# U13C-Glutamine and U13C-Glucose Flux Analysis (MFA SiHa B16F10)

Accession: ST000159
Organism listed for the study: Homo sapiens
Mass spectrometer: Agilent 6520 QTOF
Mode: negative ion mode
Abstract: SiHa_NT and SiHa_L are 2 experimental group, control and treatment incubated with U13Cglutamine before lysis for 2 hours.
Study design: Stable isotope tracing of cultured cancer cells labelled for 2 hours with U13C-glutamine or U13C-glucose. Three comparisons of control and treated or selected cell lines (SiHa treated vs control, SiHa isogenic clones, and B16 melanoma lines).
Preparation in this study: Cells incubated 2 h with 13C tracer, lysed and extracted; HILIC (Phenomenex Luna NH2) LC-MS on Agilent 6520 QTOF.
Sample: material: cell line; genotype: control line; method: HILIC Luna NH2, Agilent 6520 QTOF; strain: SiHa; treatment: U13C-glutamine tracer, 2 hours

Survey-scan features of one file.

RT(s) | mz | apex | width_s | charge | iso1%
569 | 956.974 | 5.7e3 | 42 | - | -
574 | 216.068 | 2.4e4 | 10 | - | -
574 | 955.972 | 2.4e4 | 46 | - | -
574 | 957.969 | 9.0e3 | 42 | 1 | 21
574 | 215.067 | 7.1e3 | 10 | - | -
575 | 277.073 | 6.4e3 | 14 | - | -
576 | 202.052 | 4.1e4 | 14 | 1 | 9
576 | 270.975 | 9.6e3 | 18 | 1 | 18
576 | 309.081 | 5.7e3 | 17 | 1 | 22
577 | 201.057 | 1.0e4 | 14 | - | -
578 | 221.012 | 1.6e4 | 14 | 1 | 15
578 | 298.989 | 6.7e3 | 13 | - | -
579 | 115.021 | 1.1e4 | 12 | - | -
580 | 187.041 | 1.6e5 | 8 | 1 | 7
580 | 186.045 | 3.8e4 | 8 | - | -
580 | 190.059 | 3.9e3 | 9 | - | -
581 | 288.985 | 7.3e3 | 14 | 1 | 19
583 | 137.034 | 4.8e3 | 16 | - | -
583 | 215.036 | 4.0e3 | 13 | - | -
585 | 189.042 | 7.8e3 | 18 | - | -
588 | 160.061 | 5.0e3 | 19 | - | -
589 | 316.119 | 4.1e3 | 16 | - | -
590 | 323.082 | 3.9e3 | 7 | - | -
591 | 283.264 | 4.0e3 | 115 | 1 | 27
593 | 438.163 | 1.4e4 | 24 | - | -
593 | 452.176 | 4.9e3 | 23 | - | -
594 | 226.089 | 6.0e3 | 20 | - | -
596 | 322.077 | 3.1e4 | 23 | - | -
596 | 400.054 | 4.1e3 | 27 | 1 | 28
597 | 254.079 | 2.3e4 | 24 | 1 | 12
597 | 549.173 | 4.7e3 | 15 | 1 | 32
597 | 276.063 | 4.3e3 | 17 | - | -
598 | 218.103 | 4.9e5 | 22 | 1 | 10
598 | 438.208 | 9.6e3 | 14 | - | -
598 | 321.080 | 7.3e3 | 25 | - | -
598 | 88.041 | 6.5e3 | 22 | - | -
598 | 446.190 | 4.2e3 | 8 | - | -
598 | 216.086 | 4.0e3 | 22 | - | -
599 | 445.198 | 1.7e4 | 15 | - | -
599 | 323.079 | 5.3e3 | 19 | - | -
599 | 446.196 | 4.7e3 | 9 | - | -
600 | 437.212 | 3.5e4 | 17 | - | -
600 | 146.081 | 2.3e4 | 22 | 1 | 9
601 | 444.202 | 4.2e3 | 16 | - | -
609 | 372.106 | 8.6e3 | 13 | - | -
610 | 133.052 | 3.1e4 | 19 | - | -
610 | 128.035 | 2.3e4 | 18 | 1 | 7
611 | 287.142 | 3.9e3 | 18 | 2 | 34
612 | 152.995 | 2.6e4 | 17 | 1 | 5
614 | 154.062 | 7.7e4 | 44 | 1 | 9
620 | 214.048 | 2.0e4 | 36 | - | -
620 | 176.044 | 6.7e3 | 71 | - | -
626 | 146.046 | 3.3e4 | 20 | 1 | 7
630 | 207.069 | 9.1e3 | 124 | - | -
640 | 211.000 | 4.6e3 | 20 | - | -
644 | 273.127 | 2.6e4 | 18 | 2 | 31
644 | 274.126 | 4.2e3 | 21 | 2 | 26
652 | 172.957 | 2.3e4 | 191 | - | -
653 | 232.924 | 4.8e3 | 67 | - | -
654 | 154.947 | 1.3e4 | 88 | - | -
655 | 135.029 | 2.1e4 | 27 | 1 | 5
658 | 175.043 | 2.2e4 | 123 | - | -
670 | 188.939 | 5.7e3 | 33 | - | -
671 | 254.960 | 4.6e3 | 144 | - | -
696 | 441.131 | 4.5e3 | 61 | - | -
699 | 59.015 | 4.2e4 | 84 | - | -
700 | 165.040 | 5.0e3 | 44 | - | -
701 | 440.939 | 4.0e3 | 52 | - | -
703 | 551.029 | 4.6e3 | 41 | - | -
705 | 532.981 | 4.8e3 | 57 | 1 | 14
705 | 358.943 | 4.5e3 | 92 | 1 | 20
706 | 427.017 | 8.8e3 | 53 | - | -
706 | 263.011 | 6.5e3 | 77 | 1 | 12
707 | 387.025 | 2.0e4 | 50 | - | -
707 | 223.020 | 1.5e4 | 63 | - | -
707 | 469.027 | 8.8e3 | 43 | 1 | 18
707 | 340.989 | 4.2e3 | 69 | - | -
708 | 492.989 | 9.9e3 | 53 | 1 | 16
708 | 509.018 | 4.3e3 | 45 | - | -
709 | 410.986 | 1.7e4 | 67 | - | -
709 | 245.043 | 7.6e3 | 39 | - | -
710 | 141.017 | 2.0e5 | 76 | - | -
711 | 345.015 | 1.7e4 | 67 | - | -
712 | 574.992 | 5.7e3 | 46 | 1 | 20
712 | 405.156 | 4.2e3 | 170 | - | -
713 | 305.022 | 2.5e4 | 56 | - | -
715 | 142.020 | 1.1e4 | 72 | - | -
717 | 195.051 | 1.9e4 | 33 | - | -
722 | 450.978 | 5.9e3 | 68 | - | -
723 | 328.984 | 1.7e4 | 87 | - | -
724 | 151.026 | 1.8e4 | 22 | - | -
729 | 286.973 | 7.1e3 | 102 | - | -
730 | 280.969 | 4.0e3 | 91 | - | -
731 | 176.983 | 2.0e4 | 134 | - | -
731 | 368.976 | 8.3e3 | 83 | 1 | 12
732 | 181.008 | 6.0e3 | 112 | - | -
732 | 434.947 | 4.4e3 | 77 | 1 | 17
733 | 246.981 | 1.8e4 | 108 | 1 | 8
742 | 173.104 | 9.9e3 | 61 | - | -
744 | 232.926 | 4.6e3 | 79 | - | -
745 | 255.107 | 4.2e3 | 48 | - | -
748 | 204.970 | 6.0e3 | 80 | - | -
748 | 352.944 | 5.7e3 | 98 | - | -
749 | 198.965 | 5.6e3 | 87 | - | -
750 | 270.941 | 5.7e3 | 71 | - | -
780 | 194.940 | 4.2e3 | 61 | - | -
781 | 167.021 | 6.4e3 | 21 | 1 | 11
782 | 116.964 | 5.8e3 | 58 | - | -
782 | 400.867 | 4.4e3 | 48 | - | -
783 | 294.903 | 8.4e3 | 48 | - | -
784 | 156.953 | 3.8e3 | 41 | - | -
785 | 334.895 | 5.3e3 | 46 | - | -
786 | 228.931 | 6.7e3 | 43 | - | -
787 | 122.968 | 4.6e3 | 41 | - | -
788 | 188.939 | 1.6e4 | 51 | - | -
793 | 333.060 | 7.2e3 | 19 | - | -
795 | 259.977 | 5.8e3 | 14 | 1 | 15
797 | 236.017 | 6.2e3 | 17 | 1 | 14
798 | 154.014 | 2.7e4 | 24 | - | -
798 | 194.007 | 5.0e3 | 17 | - | -
800 | 156.020 | 3.9e3 | 20 | - | -
802 | 158.027 | 1.5e4 | 24 | - | -
802 | 331.017 | 8.2e3 | 17 | 1 | 21
804 | 291.066 | 2.8e4 | 16 | 1 | 10
804 | 313.047 | 8.7e3 | 15 | - | -
804 | 309.034 | 7.4e3 | 16 | 1 | 19
804 | 88.043 | 4.8e3 | 20 | - | -
804 | 288.054 | 4.0e3 | 14 | - | -
804 | 446.084 | 3.9e3 | 14 | 1 | 19
805 | 132.033 | 1.8e5 | 21 | - | -
805 | 136.046 | 9.7e4 | 22 | - | -
805 | 335.029 | 8.0e3 | 17 | - | -
805 | 349.045 | 5.0e3 | 23 | - | -
806 | 295.079 | 7.6e3 | 15 | - | -
806 | 290.062 | 6.1e3 | 15 | - | -
806 | 326.061 | 4.4e3 | 22 | - | -
807 | 287.052 | 2.4e4 | 16 | 1 | 16
807 | 134.039 | 2.0e4 | 22 | - | -
807 | 135.043 | 2.0e4 | 21 | - | -
808 | 345.032 | 8.6e3 | 22 | - | -
809 | 323.050 | 1.3e4 | 21 | - | -
810 | 305.081 | 1.5e4 | 21 | - | -
810 | 115.007 | 8.7e3 | 21 | - | -
810 | 354.061 | 4.8e3 | 23 | - | -
811 | 310.098 | 1.6e4 | 20 | - | -
811 | 328.066 | 1.3e4 | 20 | 1 | 16
811 | 332.079 | 6.7e3 | 21 | - | -
811 | 309.092 | 4.4e3 | 6 | - | -
812 | 306.084 | 3.0e4 | 21 | 1 | 14
812 | 350.048 | 9.2e3 | 22 | - | -
812 | 304.077 | 8.4e3 | 22 | - | -
812 | 327.063 | 7.3e3 | 22 | - | -
813 | 301.068 | 2.6e4 | 20 | 1 | 18
815 | 519.083 | 5.2e3 | 20 | - | -
818 | 149.057 | 4.8e4 | 24 | - | -
818 | 128.036 | 2.8e4 | 25 | 1 | 12
818 | 347.097 | 1.5e4 | 21 | - | -
818 | 318.092 | 1.1e4 | 17 | 1 | 32
818 | 345.087 | 6.7e3 | 24 | 1 | 22
819 | 146.047 | 2.5e5 | 24 | 1 | 8
819 | 337.063 | 1.4e4 | 19 | 1 | 19
819 | 316.085 | 4.6e3 | 18 | - | -
820 | 151.064 | 2.6e5 | 24 | - | -
820 | 320.099 | 5.4e4 | 18 | 1 | 12
820 | 168.029 | 3.9e4 | 30 | 1 | 10
820 | 323.106 | 1.2e4 | 20 | 1 | 29
820 | 150.061 | 1.1e4 | 25 | - | -
820 | 359.046 | 9.7e3 | 21 | 1 | 20
820 | 131.047 | 6.6e3 | 22 | - | -
820 | 533.097 | 6.1e3 | 17 | - | -
820 | 340.074 | 5.5e3 | 21 | - | -
821 | 173.045 | 4.2e4 | 30 | - | -
821 | 342.080 | 3.0e4 | 19 | - | -
821 | 133.052 | 3.0e4 | 24 | - | -
821 | 325.115 | 2.7e4 | 19 | - | -
821 | 171.038 | 7.6e3 | 30 | 1 | 22
821 | 367.072 | 4.3e3 | 23 | - | -
822 | 315.082 | 2.6e4 | 19 | - | -
822 | 364.062 | 1.9e4 | 21 | - | -
822 | 369.079 | 1.0e4 | 21 | - | -
822 | 538.112 | 6.1e3 | 16 | - | -
822 | 362.055 | 4.0e3 | 21 | - | -
828 | 213.037 | 5.4e3 | 24 | - | -
829 | 279.008 | 4.8e3 | 23 | - | -
830 | 208.021 | 4.7e3 | 27 | - | -
831 | 273.992 | 4.7e3 | 23 | 1 | 15
831 | 1040.039 | 4.0e3 | 9 | 1 | 33
833 | 145.098 | 1.2e4 | 70 | - | -
836 | 540.053 | 2.8e4 | 22 | 1 | 18
837 | 662.100 | 1.7e4 | 22 | 1 | 26
838 | 562.035 | 1.2e4 | 20 | 1 | 18
839 | 221.060 | 1.6e4 | 20 | 1 | 11
839 | 684.083 | 4.2e3 | 18 | 1 | 29
840 | 243.042 | 1.0e4 | 20 | - | -
848 | 188.939 | 1.1e4 | 35 | - | -
850 | 228.932 | 3.7e3 | 32 | - | -
853 | 116.963 | 6.8e3 | 75 | - | -
854 | 122.968 | 7.9e3 | 32 | - | -
855 | 175.043 | 2.2e4 | 79 | - | -
858 | 194.939 | 4.5e3 | 44 | - | -
